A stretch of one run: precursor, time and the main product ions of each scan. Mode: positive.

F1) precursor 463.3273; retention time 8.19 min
135.1218 5
199.0255 7
443.3598 7
460.3192 37
461.2653 11
461.3328 100
463.3290 53

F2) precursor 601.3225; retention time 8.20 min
159.0203 1
177.0319 3
179.0713 12
197.0818 1
215.0479 1
241.0277 1
259.0390 16
260.0410 2
315.1028 42
316.1061 6
371.1271 1
425.1796 1
427.1928 2
443.1883 4
445.2010 2
453.1729 1
471.1842 10
472.1898 2
489.1929 1
499.2523 12
500.2545 3
501.2686 4
527.2469 16
528.2505 6
545.2573 17
546.2610 4
599.4243 2
601.3222 100

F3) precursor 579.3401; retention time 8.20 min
145.0078 2
152.9965 7
162.9817 9
180.9934 45
181.9965 2
191.0133 4
199.0031 9
207.0057 2
216.9936 7
219.0094 9
235.0032 32
236.0071 3
237.0565 11
244.9885 20
262.9993 100
264.0029 9
265.0042 2
275.0713 3
281.0106 5
291.0687 4
293.1187 4
319.0627 16
320.0685 3
337.0731 3
375.1266 6
393.1368 6
449.2026 6

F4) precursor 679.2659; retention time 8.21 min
337.1115 53
338.1125 11
365.1432 100
366.1470 23
367.1509 3
675.9548 2
676.4655 2
677.4241 4
677.4752 5

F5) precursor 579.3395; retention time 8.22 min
145.0065 2
152.9977 7
162.9823 8
180.9927 47
188.9970 3
191.0126 3
199.0035 10
207.0092 2
216.9933 9
219.0094 9
235.0038 40
236.0078 3
237.0566 9
244.9882 21
262.9993 100
264.0026 9
275.0726 2
281.0113 4
291.0673 4
293.1218 4
319.0627 12
337.0718 3
347.1292 2
375.1274 5
393.1367 5
449.2010 7

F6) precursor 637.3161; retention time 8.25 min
147.1201 5
239.0499 3
325.2033 4
337.0291 26
337.1094 2
338.0299 3
393.0927 35
394.0961 7
469.1272 7
525.1896 29
526.1910 8
581.1672 3
581.2530 100
582.2549 33
583.2562 6
637.3154 43

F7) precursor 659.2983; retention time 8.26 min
637.3196 2
639.3334 1
656.4614 2
657.4615 27
659.2972 100

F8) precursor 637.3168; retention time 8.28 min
147.1197 7
189.1660 2
239.0509 5
325.2043 6
337.0298 33
337.1096 3
338.0324 3
393.0936 39
394.0941 7
469.1248 4
525.1900 32
526.1923 10
581.2532 100
582.2557 33
583.2578 6
635.4313 2
637.3148 36

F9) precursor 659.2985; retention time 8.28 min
656.4438 3
656.4971 4
657.4637 60
659.3000 100

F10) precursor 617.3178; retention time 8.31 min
167.0689 5
179.0705 10
259.0392 12
269.1418 24
270.1468 7
275.0280 8
315.1032 28
331.0958 8
331.9611 11
333.1120 7
353.9569 10
373.9671 6
389.1765 14
391.9799 5
393.9760 14
413.9836 10
415.9801 12
455.9918 15
457.9963 5
476.0056 18
477.9980 47
540.0155 99
558.0254 32
561.2502 12
562.2526 6
614.4445 14
615.4524 14
617.3138 100

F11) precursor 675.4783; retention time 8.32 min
337.1106 49
338.1133 5
365.1426 100
366.1440 12
393.0954 3
525.1863 4
581.2497 11
637.3143 8
672.4584 7
672.9306 3
673.4978 19
675.4754 74

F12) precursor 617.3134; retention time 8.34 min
179.0710 7
259.0363 9
269.1418 17
270.1456 5
315.1015 32
331.1007 7
331.9591 10
333.1102 6
351.9645 6
353.9603 4
389.1748 14
393.9752 19
413.9821 12
415.9825 14
455.9965 13
457.9885 7
476.0017 20
477.9971 33
515.2464 5
540.0145 90
543.2429 6
558.0250 29
561.2504 14
562.2523 5
613.9354 4
614.4430 13
615.4503 18
617.3167 100

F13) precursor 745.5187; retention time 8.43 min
310.2897 3
337.1109 4
742.4897 2
743.5214 5
745.5173 100

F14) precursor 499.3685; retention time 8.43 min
138.0967 5
298.9611 5
497.2894 9
497.3839 31
499.3698 100

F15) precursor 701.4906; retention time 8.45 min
261.1140 2
337.1072 4
365.1398 6
699.4804 5
701.4915 100

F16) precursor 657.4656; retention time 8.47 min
337.1103 3
338.1147 2
654.4604 2
655.4055 2
655.4703 5
657.4651 100

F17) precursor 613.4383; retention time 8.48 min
295.2336 1
310.2910 1
317.1806 1
318.1805 1
505.3016 1
611.4146 19
611.9182 10
613.4372 100

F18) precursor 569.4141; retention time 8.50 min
287.1457 1
288.1689 1
368.3547 4
369.3618 2
567.2976 1
567.3892 4
569.4120 100

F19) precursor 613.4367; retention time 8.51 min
133.0902 3
317.1775 5
611.4134 32
611.9164 22
613.4382 100

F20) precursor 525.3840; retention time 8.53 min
522.6179 2
523.3177 5
523.3658 10
525.3852 100

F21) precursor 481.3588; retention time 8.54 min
109.1047 4
478.3441 12
479.3449 7
481.3576 100

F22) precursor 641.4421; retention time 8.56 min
117.0942 2
305.1607 6
325.2043 10
337.1072 8
621.4238 1
638.4033 2
638.9147 1
639.3922 2
639.4402 4
641.4449 100

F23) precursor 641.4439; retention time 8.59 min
89.0616 2
117.0910 2
175.1353 2
305.1603 4
325.2017 14
326.1977 2
337.1112 6
338.1138 2
638.3861 2
638.4233 2
638.9372 2
639.3966 2
639.4559 3
641.4425 100

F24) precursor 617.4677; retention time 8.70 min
287.9540 4
289.9498 3
290.9329 3
292.9247 3
311.9482 2
329.9615 3
331.9574 5
333.9510 4
351.9657 8
352.9428 3
353.9579 4
354.9450 2
371.9700 4
391.9839 3
393.9758 13
395.9706 3
413.9868 10
415.9779 8
455.9952 13
457.9907 4
475.9996 19
477.9953 27
478.9872 2
540.0123 71
558.0255 28
614.4501 2
615.4216 7
617.4682 100

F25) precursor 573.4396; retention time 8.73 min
199.1342 2
255.0178 2
261.1109 2
337.1073 6
365.1402 3
570.4140 2
570.4584 2
571.4214 5
573.4441 100

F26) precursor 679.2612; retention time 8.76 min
337.1080 52
338.1132 7
365.1411 100
366.1444 27
367.1435 3
677.4501 4

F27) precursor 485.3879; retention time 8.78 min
483.3645 3
485.3869 100

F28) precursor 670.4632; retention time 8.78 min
117.0924 1
326.2045 1
365.1158 1
365.1422 4
389.2590 1
407.2136 1
447.3002 1
563.3813 1
667.4138 4
667.5187 5
667.9790 1
668.4990 2
670.4642 100

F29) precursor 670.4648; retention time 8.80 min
117.0921 1
157.1112 1
175.1318 2
325.2045 1
331.2060 1
337.1121 1
365.1418 3
366.1477 1
407.2098 6
408.2194 1
447.3005 2
505.3421 1
621.4400 1
667.4046 4
667.4592 3
667.5182 4
667.9700 1
668.4213 2
668.5214 3
670.4653 100

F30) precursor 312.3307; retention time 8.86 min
88.0776 20
105.0348 20
116.9740 7
135.0829 11
139.9899 9
149.0618 53
150.0650 4
256.2666 5
312.3301 100

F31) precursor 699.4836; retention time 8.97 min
115.0768 1
117.0916 4
157.1011 1
175.1363 3
184.0686 1
233.1784 1
313.1965 1
337.1086 2
349.1832 2
389.2545 2
447.2975 1
459.3334 3
505.3495 1
563.3834 1
621.4428 1
696.4663 2
696.9869 1
697.4882 2
697.9643 2
699.4844 100

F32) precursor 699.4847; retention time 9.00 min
157.1055 1
186.1188 1
215.1436 1
311.2981 1
349.1884 2
389.2595 2
447.2964 1
459.3372 1
563.3953 1
696.4839 2
697.4728 2
697.5186 2
697.5665 1
697.9606 1
699.4828 100

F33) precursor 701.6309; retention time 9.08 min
117.0934 2
145.1036 2
175.1363 2
184.0745 2
321.0688 2
355.2993 5
356.3044 4
365.1425 3
384.3295 78
385.3372 17
386.3360 3
401.3570 39
402.3607 7
665.6024 22
666.6014 12
667.6016 2
698.4774 38
698.9770 42
699.4841 100
699.6237 3
699.6874 3
699.9853 75

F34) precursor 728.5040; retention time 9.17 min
117.0926 1
157.1114 1
175.1360 1
186.1251 1
233.1751 1
313.0156 1
389.2647 1
447.2942 3
505.3448 2
563.3859 2
621.4233 2
622.4333 1
724.9744 2
725.4073 1
725.5078 11
725.8391 13
725.9788 2
726.1690 9
726.5133 5
726.8411 2
726.9903 1
728.5048 100

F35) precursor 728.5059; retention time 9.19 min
115.0749 1
117.0938 1
157.1066 1
175.1354 1
233.1768 2
389.2570 1
447.3045 1
505.3388 2
563.3762 1
621.4155 2
724.9827 1
725.4006 1
725.5025 11
725.8386 9
726.1722 7
726.5067 5
726.8453 1
728.5054 100

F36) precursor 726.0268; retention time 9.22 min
99.0827 11
117.0933 21
157.1069 12
157.1219 23
175.1394 19
186.1256 20
233.1787 20
273.1892 14
313.2018 16
337.1091 100
338.1085 22
389.2545 22
447.2971 37
505.3377 28
563.3811 24
621.4207 12
667.3400 13
668.3496 14
723.3981 70
723.4961 15
724.4026 41
724.4695 32

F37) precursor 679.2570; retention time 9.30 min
337.0659 3
337.1085 48
338.1137 9
365.1390 100
366.1426 20
367.1440 3
677.4226 4

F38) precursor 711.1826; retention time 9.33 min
87.0477 19
108.0873 19
115.0768 30
117.0914 25
137.1060 42
157.1243 21
175.1339 32
233.1780 14
337.1029 30
365.1394 98
366.1435 64
367.1425 23
389.2595 19
447.2997 13
621.4191 13
653.3593 21
680.4645 14
690.4854 15
707.4122 16
707.4854 25
708.4106 17
708.5024 28
709.4204 100
709.5203 21

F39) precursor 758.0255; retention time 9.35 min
115.0759 1
117.0928 3
157.1055 1
186.1280 2
313.2040 1
389.2518 1
445.2320 2
447.3022 2
505.3416 2
563.3836 2
621.4233 2
679.4509 2
737.5137 1
754.5078 1
755.4669 2
755.5635 3
756.5176 3
758.0266 100

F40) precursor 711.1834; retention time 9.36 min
87.0466 13
108.0872 29
115.0761 23
116.0796 13
117.0923 27
137.1067 26
157.1235 25
166.1279 29
175.1411 19
186.1260 25
233.1782 26
338.1159 13
365.1395 100
366.1435 79
367.1428 14
389.2543 27
447.2990 34
505.3376 28
563.3834 19
621.4331 13
679.4681 18
707.4984 21
708.4133 13
708.5005 23
709.4198 81
709.5135 25

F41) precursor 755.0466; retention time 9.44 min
117.0926 70
157.1042 38
157.1227 44
186.1281 94
227.2036 50
313.2029 39
331.2132 33
337.1105 36
365.1341 53
389.2532 65
447.2970 78
505.3398 100
621.4278 80
679.4698 77
737.5023 68
751.5195 43
752.4631 37
752.5195 35
753.4818 34

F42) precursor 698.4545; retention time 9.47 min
227.1287 6
337.1122 9
384.3308 8
675.4542 5
675.9598 9
695.5489 7
696.5564 8
698.4573 100

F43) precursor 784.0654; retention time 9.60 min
115.0771 41
117.0908 88
157.1028 35
175.1358 49
186.1283 28
233.1761 29
331.2101 33
337.1047 47
389.2590 48
447.2957 92
503.3211 27
505.3392 91
506.3340 31
563.3793 100
604.5392 36
621.4218 80
622.4292 25
679.4650 42
725.4977 24
725.8360 29
737.5106 42

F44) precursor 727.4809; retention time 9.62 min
81.0329 5
99.0812 7
108.0871 5
117.0920 10
137.1091 5
175.1349 10
417.2447 5
438.2909 5
505.3339 6
563.3849 8
621.4158 4
679.4670 9
704.4772 5
704.9743 8
725.5011 38
725.8366 47
727.4777 100

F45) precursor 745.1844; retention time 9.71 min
389.2502 6
467.3160 5
496.3310 9
525.8521 6
679.4706 6
737.5085 6
741.5977 7
742.5068 5
742.6027 6
745.1830 100

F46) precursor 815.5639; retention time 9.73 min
175.1317 2
186.1262 2
337.1055 4
563.3757 2
621.4108 3
634.5831 2
679.4684 2
813.5858 2
815.5674 100

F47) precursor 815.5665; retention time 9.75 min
117.0923 2
157.1037 2
175.1367 1
186.1274 1
337.1089 2
389.2591 2
447.3073 2
505.3404 2
563.3584 1
563.3861 2
564.3858 1
621.4133 2
622.4274 1
634.5826 1
679.4653 2
737.4882 1
795.5448 1
815.5646 100

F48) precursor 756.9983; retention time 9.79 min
475.2925 5
733.9945 4
755.4695 10
756.9986 100

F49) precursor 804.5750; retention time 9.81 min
115.0780 47
117.0928 62
157.1049 21
157.1241 35
175.1345 68
186.1265 39
233.1749 40
313.2008 25
331.2116 23
371.2435 26
389.2532 55
390.2607 21
445.2820 26
447.2967 100
448.2975 22
503.3176 23
505.3412 82
506.3387 28
561.3670 21
563.3819 96
621.4239 68
622.4288 27
679.4670 63
737.5099 44
738.5119 25
745.1815 27
795.5497 36
801.0408 21

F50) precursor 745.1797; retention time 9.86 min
175.1340 7
438.2859 4
447.2939 4
496.8343 4
679.4623 5
737.4944 4
742.5905 5
743.4854 4
745.1835 100

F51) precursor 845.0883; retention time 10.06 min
175.1329 2
337.1091 3
447.2905 3
505.3476 3
563.3903 2
843.5718 9
845.0876 100

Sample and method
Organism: Homo sapiens
Mass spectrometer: maXis
Preparation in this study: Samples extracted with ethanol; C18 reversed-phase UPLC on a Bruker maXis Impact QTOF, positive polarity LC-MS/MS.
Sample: method: C18 RP-UPLC maXis Impact positive mode; clinical group: healthy late preterm infant; material: skin swab
Tags: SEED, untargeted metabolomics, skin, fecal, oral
